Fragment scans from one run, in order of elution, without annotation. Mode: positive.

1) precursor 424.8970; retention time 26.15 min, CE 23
Top at m/z 76.0260 139.1057 365.8511 384.4717.

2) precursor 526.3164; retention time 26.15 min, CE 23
Top at m/z 67.7625 86.4466 110.5247 125.0521 149.4714 155.5927 263.4377 369.4760 379.0777 498.8448.

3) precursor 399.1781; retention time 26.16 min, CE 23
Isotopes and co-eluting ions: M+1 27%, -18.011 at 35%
Low at m/z 53.9772 88.9782 229.9187.
Top at m/z 399.1775.

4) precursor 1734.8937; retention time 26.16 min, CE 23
Top at m/z 154.7132 561.9177 904.6461 1003.1581 1343.5869 1646.5619.

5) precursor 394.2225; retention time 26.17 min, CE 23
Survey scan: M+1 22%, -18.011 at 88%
High at m/z 255.0806.
Top at m/z 57.9091 110.0844 182.8616 207.2089 254.7769 278.8890 334.1275 366.1895.

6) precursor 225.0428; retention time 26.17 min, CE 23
Mid at m/z 50.9934 59.0859 97.0455 145.0794 154.9772 203.1591.
Top at m/z 225.0427.

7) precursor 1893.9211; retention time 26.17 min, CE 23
Top at m/z 347.4672 355.9086 387.9087 586.0615 969.5350 1296.8241 1839.8378.

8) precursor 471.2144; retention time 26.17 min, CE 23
Mid at m/z 51.7515 54.2034 54.5183 57.1974 61.1878 65.3611 97.3526 160.4400 438.4575.
Top at m/z 471.2139.

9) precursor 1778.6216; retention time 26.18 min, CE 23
High at m/z 152.3663 340.7889 489.7418 808.8371 1131.3872 1739.1917.
Top at m/z 202.0888.

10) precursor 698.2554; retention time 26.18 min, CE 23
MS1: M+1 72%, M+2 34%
High at m/z 80.9479 99.9672 104.0357 188.9837 195.7804 208.0887 247.0703 359.0378 451.0969 561.4521 610.5339.
Top at m/z 239.0949 295.1049 369.1221.

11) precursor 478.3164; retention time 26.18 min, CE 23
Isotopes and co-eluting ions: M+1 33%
Top at m/z 56.0214 66.0046 100.0794 145.1483 234.7539 242.1171 269.7136.

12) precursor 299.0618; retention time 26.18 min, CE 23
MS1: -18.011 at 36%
High at m/z 98.9731 187.8911 196.0913 225.1278 276.0894.
Top at m/z 299.0618.

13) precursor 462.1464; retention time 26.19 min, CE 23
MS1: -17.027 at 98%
Top at m/z 79.0361 164.9425 217.7664 377.2837.

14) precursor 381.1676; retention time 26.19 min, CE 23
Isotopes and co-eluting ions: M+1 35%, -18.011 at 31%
Low at m/z 58.9983 103.8792 207.1552 210.0207 236.2140 242.0128.
Top at m/z 381.1669.

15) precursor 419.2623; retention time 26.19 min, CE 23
Top at m/z 72.0903 84.0986 93.8907 241.0341 248.9426 266.8247 278.1797 314.1123.

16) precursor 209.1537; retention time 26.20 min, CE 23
Low at m/z 57.9437.
High at m/z 209.1534.
Top at m/z 135.0803.

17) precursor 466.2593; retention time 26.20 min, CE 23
Top at m/z 52.6979 57.8063 63.2006 64.6620 123.3187 128.6244 142.9716 276.6264 413.2238.

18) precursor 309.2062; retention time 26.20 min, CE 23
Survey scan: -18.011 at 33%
Top at m/z 55.4521 59.6334 59.6954 62.4312 63.2149 67.3038 81.0807 99.4565 128.7566 148.9286 164.7980 191.7502.

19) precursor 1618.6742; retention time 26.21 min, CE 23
Top at m/z 151.1420 195.0043 211.7198 290.9905 438.5717 540.1335 737.4556 1305.0558.

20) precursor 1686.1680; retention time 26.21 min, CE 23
High at m/z 202.4070.
Top at m/z 247.3646 290.5695 329.6704 329.9676 496.3332.

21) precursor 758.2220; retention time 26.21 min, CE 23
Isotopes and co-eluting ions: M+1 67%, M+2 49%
Low at m/z 125.0839 149.0451 167.0558 295.1037 341.0192 369.1212 430.0891 532.5200 539.7127 603.7557 758.2261.
Mid at m/z 221.0847 225.0436 239.0953 281.0509.
High at m/z 355.0699 359.0288 415.0369 429.0889 503.1071.
Top at m/z 299.0618.

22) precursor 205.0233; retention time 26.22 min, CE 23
Mid at m/z 88.9780 94.9961.
Top at m/z 205.0234.

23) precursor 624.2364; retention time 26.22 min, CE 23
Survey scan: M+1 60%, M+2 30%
High at m/z 69.8983 121.9818 222.2529.
Top at m/z 89.9645 90.8978 202.0656 566.2342.

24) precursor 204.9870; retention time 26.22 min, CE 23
Mid at m/z 53.0116 57.0230 88.9780 94.0802 165.9626.
Top at m/z 204.9873.

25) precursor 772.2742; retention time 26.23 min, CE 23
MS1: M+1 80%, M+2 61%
Top at m/z 200.9591 233.2299 235.1445 261.9518 409.1834 448.9633 512.6935 514.4283 570.5242.

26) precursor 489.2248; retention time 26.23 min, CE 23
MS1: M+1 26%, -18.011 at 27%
Low at m/z 57.9932 73.0673 240.7952 441.9736.
Top at m/z 489.2245.

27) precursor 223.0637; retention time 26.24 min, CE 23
Mid at m/z 73.0050 137.9808 152.0949 202.0655.
Top at m/z 223.0638.

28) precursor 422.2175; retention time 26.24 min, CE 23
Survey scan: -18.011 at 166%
High at m/z 65.0915 124.9768 126.1070 228.9374 324.1202 361.1098 403.3319.
Top at m/z 202.0656.

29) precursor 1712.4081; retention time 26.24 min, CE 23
Top at m/z 156.7252 180.6016 181.5956 290.6924 651.9897 697.1580 924.3810 947.9839 1508.3154.

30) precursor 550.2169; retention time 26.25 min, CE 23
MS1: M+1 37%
High at m/z 81.8920.
Top at m/z 87.1058 189.9885 194.7654 206.7778 340.8693 351.3809 431.6762 531.1769.

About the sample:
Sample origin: Homo sapiens
Acquired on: Thermo Orbitrap Exploris 240
Strain: HFF-hTERT fibroblasts
Treatment: mock infection
Time: 48 hours post infection
Material: cultured fibroblast cells
Sample: infection status: Uninfected; sample source: Primary human fibroblast cells (HFF)
Project: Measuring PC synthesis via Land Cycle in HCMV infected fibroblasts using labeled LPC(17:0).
